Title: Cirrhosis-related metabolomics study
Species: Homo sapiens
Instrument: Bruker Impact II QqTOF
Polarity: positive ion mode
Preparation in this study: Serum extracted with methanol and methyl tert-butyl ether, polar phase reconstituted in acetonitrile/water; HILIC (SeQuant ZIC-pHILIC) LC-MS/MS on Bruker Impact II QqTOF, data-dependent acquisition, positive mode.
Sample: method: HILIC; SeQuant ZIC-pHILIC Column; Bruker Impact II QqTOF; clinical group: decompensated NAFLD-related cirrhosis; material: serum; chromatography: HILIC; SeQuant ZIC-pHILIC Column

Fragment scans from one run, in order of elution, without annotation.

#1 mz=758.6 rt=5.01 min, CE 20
87.0,8; 89.1,47; 101.1,8; 103.1,18; 133.1,20
147.1,16; 177.1,15; 184.1,66; 191.1,7; 756.6,7
758.6,100

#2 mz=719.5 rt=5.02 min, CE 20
87.0,20; 89.1,100; 101.1,20; 103.1,48; 131.1,17
133.1,65; 147.1,33; 177.1,32; 191.1,38; 414.3,24

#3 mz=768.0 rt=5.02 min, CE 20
73.1,20; 87.1,29; 89.1,100; 101.1,31; 103.1,66
133.1,85; 147.1,48; 177.1,25; 191.1,29; 205.2,21
235.2,21

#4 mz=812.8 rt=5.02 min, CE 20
89.1,100; 103.1,44; 133.1,52; 147.1,39; 153.1,25
184.1,28; 191.1,22; 496.4,55; 810.6,41; 812.6,21

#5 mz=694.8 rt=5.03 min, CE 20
89.1,100; 101.1,18; 103.1,37; 133.1,35; 147.1,38
191.1,20

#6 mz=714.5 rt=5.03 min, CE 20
87.0,19; 89.1,100; 101.1,19; 103.1,55; 129.1,19
133.1,66; 147.1,43; 177.1,31; 191.1,24

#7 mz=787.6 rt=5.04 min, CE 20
89.1,100; 101.1,16; 101.1,17; 103.1,55; 133.1,66
147.1,43; 177.1,21; 184.1,67; 191.1,23; 205.1,16
784.6,27; 785.6,38; 787.6,47

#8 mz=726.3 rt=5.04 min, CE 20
87.0,28; 87.1,27; 89.1,92; 101.1,21; 103.1,63
133.1,100; 147.1,45; 177.1,32; 191.1,33

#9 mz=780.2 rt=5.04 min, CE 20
87.0,20; 89.1,100; 101.1,20; 103.1,50; 115.1,16
133.1,73; 147.1,35; 159.1,18; 177.1,28; 184.1,56
191.1,29; 780.6,17

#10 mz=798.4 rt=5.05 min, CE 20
87.0,18; 89.1,62; 101.1,15; 103.1,31; 133.1,55
147.1,18; 159.1,15; 161.1,14; 177.1,18; 191.1,13
496.3,100; 497.3,32

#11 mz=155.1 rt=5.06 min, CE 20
67.1,10; 80.1,10; 92.1,25; 95.1,14; 108.0,30
110.1,18; 126.1,9; 136.0,68; 137.0,8; 153.1,100
155.1,10

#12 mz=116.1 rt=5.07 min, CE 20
70.1,60; 72.1,100

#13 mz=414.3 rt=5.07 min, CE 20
76.0,28; 119.1,65; 414.3,100

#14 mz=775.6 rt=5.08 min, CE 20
73.1,17; 87.0,23; 87.1,21; 89.1,100; 101.1,17
103.1,38; 129.1,19; 131.1,15; 133.1,78; 147.1,35
159.1,16; 177.1,24; 191.1,19

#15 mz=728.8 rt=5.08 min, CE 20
87.0,18; 87.1,20; 89.1,100; 101.1,26; 101.1,21
103.1,54; 133.1,68; 147.1,34; 161.1,18; 177.1,16
184.1,22; 191.1,28; 414.3,16

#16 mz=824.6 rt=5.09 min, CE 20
87.1,25; 89.1,100; 103.1,47; 133.1,74; 147.1,26
177.1,32; 191.1,38; 522.4,27; 524.4,44

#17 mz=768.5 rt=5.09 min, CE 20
87.0,15; 89.1,100; 101.1,20; 101.1,20; 103.1,52
117.1,19; 133.1,68; 147.1,38; 177.1,27; 191.1,24

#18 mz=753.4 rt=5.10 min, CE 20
87.0,24; 89.1,100; 101.1,22; 103.1,67; 115.1,22
117.1,26; 129.1,26; 133.1,91; 145.1,22; 147.1,40
177.1,31; 184.1,37; 191.1,29; 301.1,28

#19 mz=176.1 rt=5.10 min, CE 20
72.1,66; 87.0,20; 87.0,100; 159.1,31; 176.1,21

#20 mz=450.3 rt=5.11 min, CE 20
76.0,6; 95.1,4; 158.1,6; 215.2,4; 321.3,7
339.3,14; 414.3,100; 415.3,29; 416.3,5; 432.3,17
433.3,5

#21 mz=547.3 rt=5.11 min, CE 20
104.1,15; 184.1,18; 197.1,34; 198.1,5; 335.2,12
414.3,100; 415.3,26; 432.3,35; 433.3,13; 449.3,7
544.3,8; 545.4,15; 547.3,6; 547.4,10

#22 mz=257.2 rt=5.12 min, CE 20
84.0,46; 130.1,100; 147.1,42

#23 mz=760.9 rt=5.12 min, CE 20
89.1,35; 101.1,6; 103.1,22; 115.1,5; 117.1,5
131.1,5; 133.1,30; 147.1,16; 177.1,9; 184.1,75
191.1,8; 758.6,100; 760.6,38

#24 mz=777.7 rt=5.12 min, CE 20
87.0,27; 87.1,29; 89.1,100; 101.1,15; 101.1,16
103.1,48; 133.1,67; 145.1,22; 147.1,33; 159.1,15
177.1,22; 184.1,19; 191.1,31; 205.1,17; 414.3,20

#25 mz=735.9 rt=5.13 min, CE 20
73.1,14; 87.0,14; 87.1,15; 89.1,100; 101.1,18
103.1,46; 129.1,12; 133.1,44; 145.1,14; 147.1,39
159.1,12; 177.1,19; 191.1,25; 205.2,13

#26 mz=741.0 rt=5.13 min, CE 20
87.0,23; 87.1,12; 89.1,100; 101.1,12; 103.1,36
133.1,48; 147.1,38; 161.1,13; 177.1,16; 191.1,25
205.1,14

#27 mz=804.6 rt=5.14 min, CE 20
87.1,23; 89.1,100; 101.1,19; 101.1,23; 103.1,58
115.1,22; 133.1,73; 145.1,21; 147.1,35; 177.1,22
184.1,35; 191.1,27

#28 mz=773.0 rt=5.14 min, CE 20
87.0,18; 87.1,20; 89.1,100; 101.1,25; 101.1,18
103.1,43; 115.1,15; 129.1,17; 131.1,15; 133.1,65
145.1,26; 147.1,29; 177.1,25; 191.1,31; 205.2,17

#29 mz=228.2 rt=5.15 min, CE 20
81.1,45; 95.1,100; 109.1,56

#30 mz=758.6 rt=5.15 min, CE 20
87.1,4; 89.1,21; 101.1,3; 101.1,5; 103.1,13
115.1,4; 129.1,4; 131.1,3; 133.1,17; 145.1,4
147.1,8; 159.1,4; 177.1,8; 184.1,54; 185.1,4
191.1,8; 205.1,5; 755.9,5; 756.0,5; 756.2,4
756.5,8; 756.9,7; 758.2,5; 758.3,3; 758.4,4
758.6,100
